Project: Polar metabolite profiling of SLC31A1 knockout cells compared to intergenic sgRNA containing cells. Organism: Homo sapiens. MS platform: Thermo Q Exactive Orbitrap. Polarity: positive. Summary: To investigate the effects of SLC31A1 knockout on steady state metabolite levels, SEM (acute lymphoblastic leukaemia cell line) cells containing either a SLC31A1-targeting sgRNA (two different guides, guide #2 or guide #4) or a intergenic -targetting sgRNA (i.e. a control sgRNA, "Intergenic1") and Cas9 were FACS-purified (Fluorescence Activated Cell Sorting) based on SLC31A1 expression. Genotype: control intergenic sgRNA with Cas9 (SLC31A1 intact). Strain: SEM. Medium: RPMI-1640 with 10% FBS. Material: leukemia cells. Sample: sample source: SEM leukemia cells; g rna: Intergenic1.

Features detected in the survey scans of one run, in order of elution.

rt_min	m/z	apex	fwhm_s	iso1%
8.68	273.058	1.9e5	35	-
8.68	263.124	1.8e5	24	-
8.68	264.071	1.7e5	29	-
8.68	205.118	1.7e5	16	-
8.68	319.064	1.6e5	14	-
8.68	251.988	1.5e5	16	-
8.68	268.102	1.3e5	16	-
8.68	255.047	1.1e5	17	-
8.70	206.066	1.2e6	7	-
8.70	274.092	8.9e5	14	15
8.70	183.076	7.7e5	16	-
8.70	212.087	6.4e5	25	-
8.70	262.092	5.5e5	36	-
8.70	292.102	3.5e5	16	-
8.70	401.214	2.8e5	17	-
8.70	265.103	2.5e5	17	-
8.70	182.045	1.8e5	36	-
8.70	187.108	1.8e5	13	-
8.70	236.998	1.4e5	10	-
8.70	165.066	1.3e5	16	-
8.70	322.075	1.3e5	8	-
8.70	161.056	1.2e5	10	-
8.70	301.031	1.1e5	7	-
8.72	285.058	7.7e5	8	-
8.72	212.085	7.5e5	38	-
8.72	148.060	6.7e5	32	-
8.72	213.087	4.6e5	14	-
8.72	323.071	3.4e5	13	-
8.72	212.178	2.8e5	27	-
8.72	275.123	1.9e5	13	-
8.72	275.135	1.9e5	8	-
8.72	126.055	1.6e5	69	-
8.72	401.048	1.6e5	10	-
8.72	220.095	1.3e5	13	-
8.72	166.090	1.3e5	8	-
8.72	681.481	1.1e5	13	-
8.72	156.984	1.1e5	13	-
8.72	289.103	1.1e5	13	-
8.74	213.094	4.9e5	21	-
8.74	261.058	4.2e5	19	-
8.74	332.146	3.9e5	8	-
8.74	197.056	3.8e5	24	-
8.74	186.040	2.4e5	67	-
8.74	161.096	2.3e5	106	-
8.74	287.087	2.3e5	9	-
8.74	158.045	2.2e5	57	-
8.74	230.113	1.9e5	9	-
8.74	212.111	1.7e5	29	-
8.74	317.181	1.6e5	7	-
8.74	398.065	1.1e5	7	-
8.76	112.039	5.2e5	10	-
8.76	375.198	4.9e5	9	-
8.76	250.988	3.0e5	7	-
8.76	122.024	2.7e5	9	-
8.76	328.113	1.7e5	7	-
8.76	950.710	1.6e5	10	-
8.76	171.138	1.4e5	67	-
8.78	170.045	7.3e5	15	-
8.78	420.332	1.5e5	15	-
8.78	277.179	1.4e5	80	-
8.78	310.049	1.3e5	9	-
8.78	82.052	1.3e5	14	-
8.80	310.113	3.6e5	13	-
8.80	268.036	1.6e5	8	-
8.80	259.025	1.4e5	5	-
8.80	243.097	1.2e5	7	-
8.82	124.073	3.6e5	14	-
8.82	157.170	1.5e5	82	-
8.82	127.087	1.3e5	9	-
8.82	89.055	1.2e5	7	-
8.82	124.079	1.2e5	5	-
8.84	218.113	7.5e5	17	-
8.84	146.165	7.0e5	28	-
8.84	117.076	6.6e5	8	-
8.84	157.074	4.9e5	13	-
8.84	414.064	3.0e5	8	-
8.84	88.060	2.5e5	12	-
8.84	138.066	1.6e5	15	-
8.84	173.137	1.5e5	123	-
8.84	178.058	1.4e5	8	-
8.84	270.110	1.4e5	8	-
8.86	117.082	4.1e5	9	-
8.86	100.055	2.5e5	10	-
8.86	89.068	1.9e5	15	-
8.86	229.118	1.4e5	9	-
8.88	132.060	6.2e5	7	-
8.88	361.087	5.2e5	7	-
8.88	337.091	4.5e5	8	-
8.88	296.065	4.0e5	9	-
8.88	137.071	3.6e5	23	-
8.88	283.110	2.3e5	6	-
8.88	221.018	1.9e5	9	-
8.88	120.095	1.9e5	10	-
8.88	102.071	1.8e5	14	-
8.88	225.051	1.3e5	15	-
8.88	106.062	1.1e5	8	-
8.89	133.073	8.0e5	6	-
8.89	284.106	6.6e5	9	-
8.89	175.072	4.7e5	12	-
8.89	233.056	3.2e5	12	-
8.89	71.073	3.0e5	10	-
8.89	433.330	2.1e5	23	-
8.89	343.164	1.3e5	9	-
8.89	154.123	1.2e5	17	-
8.89	156.128	1.2e5	13	-
8.91	135.095	6.2e5	12	-
8.91	98.984	5.9e5	7	-
8.91	294.109	5.4e5	12	-
8.91	114.066	3.2e5	8	-
8.91	255.058	2.0e5	14	-
8.91	120.044	1.8e5	7	-
8.91	115.058	1.6e5	8	-
8.91	71.072	1.4e5	14	-
8.91	86.095	1.4e5	14	-
8.91	166.063	1.3e5	14	-
8.91	153.051	1.1e5	10	-
8.93	215.066	1.0e6	17	-
8.93	86.096	4.5e5	10	-
8.93	198.040	3.5e5	13	-
8.93	186.087	2.4e5	18	-
8.93	420.318	2.4e5	44	-
8.93	240.099	2.3e5	9	-
8.93	118.066	1.9e5	12	-
8.93	191.111	1.5e5	27	-
8.95	257.997	7.2e5	7	-
8.95	432.143	4.7e5	10	-
8.95	390.060	4.0e5	21	-
8.95	258.083	2.6e5	10	-
8.95	343.153	2.5e5	14	-
8.95	290.134	2.5e5	7	-
8.95	150.027	1.4e5	90	-
8.95	142.086	1.1e5	20	-
8.97	133.063	4.8e5	13	-
8.97	362.073	1.7e5	7	-
8.97	165.051	1.4e5	16	-
8.99	358.114	9.1e5	9	-
8.99	405.209	4.3e5	14	-
8.99	357.118	3.1e5	8	-
8.99	537.097	1.4e5	6	-
8.99	287.058	1.2e5	9	-
9.01	110.071	1.2e6	12	-
9.01	363.070	8.5e5	8	-
9.01	200.055	6.1e5	17	-
9.01	155.107	4.1e5	67	-
9.01	132.024	3.5e5	16	-
9.01	305.067	2.5e5	6	-
9.01	196.064	2.3e5	9	-
9.01	430.136	2.2e5	7	-
9.01	149.044	1.7e5	10	-
9.01	379.043	1.7e5	6	-
9.01	521.120	1.5e5	7	-
9.01	312.092	1.5e5	21	-
9.01	123.988	1.2e5	17	-
9.01	146.081	1.2e5	20	-
9.01	216.086	1.2e5	7	-
9.01	323.078	1.1e5	6	-
9.03	218.066	6.5e5	10	-
9.03	385.052	3.1e5	9	-
9.03	194.066	3.0e5	13	-
9.03	235.092	2.4e5	10	-
9.03	379.030	2.0e5	7	-
9.03	135.089	1.8e5	10	-
9.03	93.059	1.7e5	12	-
9.03	134.045	1.6e5	9	-
9.03	212.011	1.5e5	17	-
9.03	170.117	1.3e5	75	-
9.03	205.082	1.2e5	17	-
9.03	126.055	1.2e5	17	-
9.03	328.186	1.1e5	8	-
9.05	293.010	5.8e5	17	-
9.05	288.055	4.2e5	16	-
9.05	270.054	2.6e5	18	-
9.05	521.103	2.2e5	15	36
9.05	207.047	2.0e5	13	-
9.05	316.059	1.9e5	20	-
9.05	212.109	1.5e5	15	-
9.05	292.014	1.4e5	16	-
9.05	174.076	1.4e5	13	-
9.05	126.091	1.2e5	14	-
9.05	157.097	1.1e5	17	-
9.07	192.087	9.0e5	13	9
9.07	377.052	3.7e5	22	-
9.07	217.129	3.2e5	10	-
9.07	141.999	2.9e5	18	-
9.07	258.054	2.4e5	24	-
9.07	131.082	1.8e5	13	-
9.07	241.034	1.5e5	12	-
9.09	188.103	6.6e5	13	-
9.09	166.071	6.2e5	13	-
9.09	544.174	3.1e5	18	-
9.09	263.087	2.3e5	13	-
9.09	101.017	1.5e5	15	-
9.09	278.087	1.5e5	12	-
9.09	170.092	1.4e5	15	-
9.09	287.076	1.3e5	6	-
9.09	211.071	1.3e5	23	-
9.09	286.092	1.1e5	6	-
9.11	155.045	1.0e6	10	7
9.11	261.058	6.0e5	12	-
9.11	211.019	5.9e5	20	-
9.11	358.071	4.0e5	23	-
9.11	208.081	4.0e5	13	-
9.11	370.987	2.2e5	8	-
9.11	153.066	2.1e5	14	-
9.11	226.992	1.5e5	21	-
9.11	253.067	1.3e5	16	-
9.11	274.103	1.3e5	12	-
9.11	137.096	1.2e5	9	-
9.11	294.081	1.1e5	5	-
9.12	231.047	7.0e5	7	-
9.12	280.102	6.1e5	15	-
9.12	119.045	6.0e5	13	-
9.12	371.041	5.5e5	16	-
9.12	192.040	2.5e5	9	-
9.12	338.085	2.4e5	27	-
9.12	230.113	1.6e5	10	-
9.12	155.034	1.4e5	14	-
9.12	259.092	1.2e5	15	-
9.12	332.097	1.1e5	13	-
9.14	72.081	5.3e5	7	-
9.14	381.145	2.2e5	9	-
9.14	339.108	1.9e5	7	-
9.14	194.052	1.7e5	12	-
9.14	266.087	1.6e5	30	-
9.14	237.108	1.4e5	12	-
9.14	189.123	1.4e5	18	-
9.14	262.144	1.3e5	15	-
9.14	502.136	1.3e5	6	-
9.14	319.063	1.2e5	7	-
9.14	289.103	1.1e5	10	-
9.16	136.062	4.4e5	7	-
9.16	329.145	3.0e5	9	-
9.16	345.076	2.7e5	15	-
9.16	377.203	2.3e5	10	-
9.16	426.047	2.0e5	10	-
9.16	326.012	1.8e5	5	-
9.16	223.071	1.2e5	12	-
9.16	246.108	1.1e5	8	-
9.18	124.041	1.3e5	17	-
9.18	191.066	1.2e5	9	-
9.18	559.157	1.2e5	9	-
9.20	72.081	4.1e5	8	-
9.20	166.064	1.3e5	9	-
9.20	286.151	1.1e5	5	-
9.22	132.102	2.3e5	12	-
9.22	420.332	1.3e5	20	-
9.24	147.125	4.8e5	8	-
9.24	229.118	2.9e5	14	-
9.24	331.002	1.4e5	46	-
9.24	118.088	1.3e5	15	-
9.24	277.180	1.2e5	16	-
9.26	130.041	6.3e5	10	-
9.26	147.067	5.4e5	13	-
9.26	686.096	3.7e5	9	-
9.26	524.058	2.0e5	10	-
9.26	128.082	1.3e5	9	-
9.28	130.010	1.1e6	8	-
9.28	147.028	9.6e5	12	-
9.28	130.058	7.7e5	5	-
9.28	147.086	6.2e5	13	-
9.28	191.040	5.8e5	9	-
9.28	185.032	5.3e5	12	-
9.28	315.114	5.1e5	6	-
9.28	205.086	1.7e5	20	-
9.30	151.048	9.9e5	9	-
9.30	235.634	7.7e5	10	31
9.30	136.062	7.2e5	15	-
9.30	542.068	4.8e5	13	-
9.30	152.032	3.7e5	12	-
9.30	110.027	3.1e5	12	-
9.30	73.789	2.9e5	10	-
9.30	85.052	2.5e5	8	-
9.30	112.039	2.5e5	14	-
9.30	290.268	1.8e5	58	-
9.30	137.035	1.7e5	12	-
9.32	293.145	6.2e5	10	-
9.32	428.036	3.4e5	13	-
9.32	80.049	3.0e5	9	-
9.32	315.127	2.4e5	9	-
9.32	85.028	2.4e5	12	-
9.32	304.161	2.3e5	12	-
9.32	166.097	2.2e5	7	-
9.32	210.072	2.0e5	8	-
9.32	338.341	1.2e5	40	-
9.32	416.001	1.2e5	7	-
9.34	225.054	6.1e5	14	-
9.34	358.164	3.6e5	12	-
9.34	272.171	2.5e5	13	-
9.34	190.118	2.0e5	10	-
9.34	788.614	1.4e5	15	-
9.34	85.041	1.3e5	12	-
9.34	82.065	1.2e5	9	-
9.36	130.011	1.1e6	9	-
9.36	130.034	4.0e5	12	-
9.36	85.052	3.9e5	7	-
9.36	130.065	3.8e5	10	-
9.36	147.057	3.3e5	12	-
9.36	294.060	1.9e5	8	-
9.36	243.097	1.7e5	28	-
9.36	172.074	1.5e5	18	-
9.36	75.031	1.5e5	12	-
9.36	137.096	1.4e5	6	-
9.36	170.129	1.2e5	21	-
9.38	329.005	4.5e5	91	-
9.38	316.056	1.6e5	9	-
9.38	108.011	1.5e5	12	-
9.38	502.065	1.2e5	15	-
9.39	167.048	4.2e5	13	-
9.39	157.170	1.3e5	22	-
9.39	277.179	1.2e5	20	-
9.41	173.044	7.8e5	10	-
9.41	148.004	4.5e5	12	-
9.41	398.032	2.1e5	8	-
9.41	389.177	2.1e5	12	-
9.41	251.036	1.8e5	9	-
9.41	97.991	1.3e5	20	-
9.41	329.192	1.1e5	9	-
9.43	169.986	5.5e5	15	-
9.43	199.180	1.6e5	80	-
9.43	259.092	1.6e5	9	-
9.43	176.103	1.6e5	12	-
9.43	250.988	1.6e5	44	-
9.43	316.982	1.4e5	6	-
9.43	405.059	1.2e5	6	-
9.45	280.045	2.2e5	9	-
9.45	213.037	1.7e5	9	-
9.45	268.102	1.6e5	20	-
9.45	183.076	1.3e5	15	-
9.47	116.034	8.4e5	10	-
9.47	231.097	6.1e5	13	-
9.47	88.039	3.4e5	12	-
9.47	74.023	2.3e5	8	-
9.47	157.061	2.1e5	8	-
9.47	143.034	1.7e5	16	-
9.47	211.038	1.3e5	8	-
9.47	134.058	1.3e5	9	-
9.47	192.087	1.2e5	20	-
9.49	199.071	5.1e5	12	-
9.49	473.119	4.6e5	12	20
9.49	324.071	2.2e5	12	-
9.51	342.102	6.5e5	13	11
9.51	171.017	2.3e5	12	-
9.51	177.025	2.2e5	12	-
9.51	163.050	1.7e5	13	-
9.51	260.076	1.5e5	21	-
9.51	181.061	1.4e5	20	-
9.51	208.081	1.1e5	19	-
9.53	247.092	5.2e5	13	-
9.53	306.060	1.7e5	13	-
9.53	72.044	1.4e5	14	-
9.53	76.076	1.3e5	22	-
9.53	197.056	1.1e5	19	-
9.55	172.060	9.6e5	9	7
9.55	285.069	5.1e5	10	-
9.55	347.058	2.8e5	10	-
9.55	144.065	2.4e5	15	-
9.55	129.102	2.3e5	17	-
9.55	227.148	2.0e5	14	-
9.55	431.078	1.5e5	10	-
9.55	82.014	1.5e5	40	-
9.55	401.068	1.3e5	9	-
9.55	227.066	1.2e5	14	-
9.55	125.023	1.1e5	15	-
9.57	146.980	5.7e5	28	-
9.57	361.171	1.7e5	12	-
9.57	125.076	1.5e5	21	-
9.57	134.045	1.3e5	10	-
9.57	247.045	1.2e5	10	-
9.59	101.060	1.1e6	25	-
9.59	245.077	6.1e5	12	-
9.59	248.124	6.0e5	15	-
9.59	201.039	3.2e5	10	-
9.59	263.073	3.0e5	10	-
9.59	100.076	2.9e5	13	-
9.59	191.066	2.2e5	13	-
9.59	228.027	1.7e5	9	-
9.59	415.008	1.7e5	21	-
9.59	255.058	1.6e5	13	-
9.59	128.071	1.5e5	10	-
9.59	377.049	1.4e5	14	-
9.59	187.071	1.2e5	23	-
9.59	265.103	1.2e5	21	-
9.59	293.097	1.2e5	15	-
9.59	176.092	1.1e5	17	-
9.61	203.114	1.2e6	10	-
9.61	162.076	6.7e5	20	-
9.61	166.071	4.3e5	15	-
9.61	261.121	2.1e5	15	-
9.61	235.092	1.9e5	15	-
9.61	144.077	1.6e5	17	-
9.61	270.054	1.4e5	21	-
9.63	302.098	7.9e5	13	-
9.63	227.114	3.2e5	10	-
9.63	333.176	2.3e5	10	-
9.63	182.045	2.1e5	12	-
9.63	238.092	2.1e5	12	-
9.63	211.071	1.7e5	14	-
9.63	243.965	1.7e5	9	-
9.63	274.103	1.4e5	15	-
9.63	228.050	1.2e5	14	-
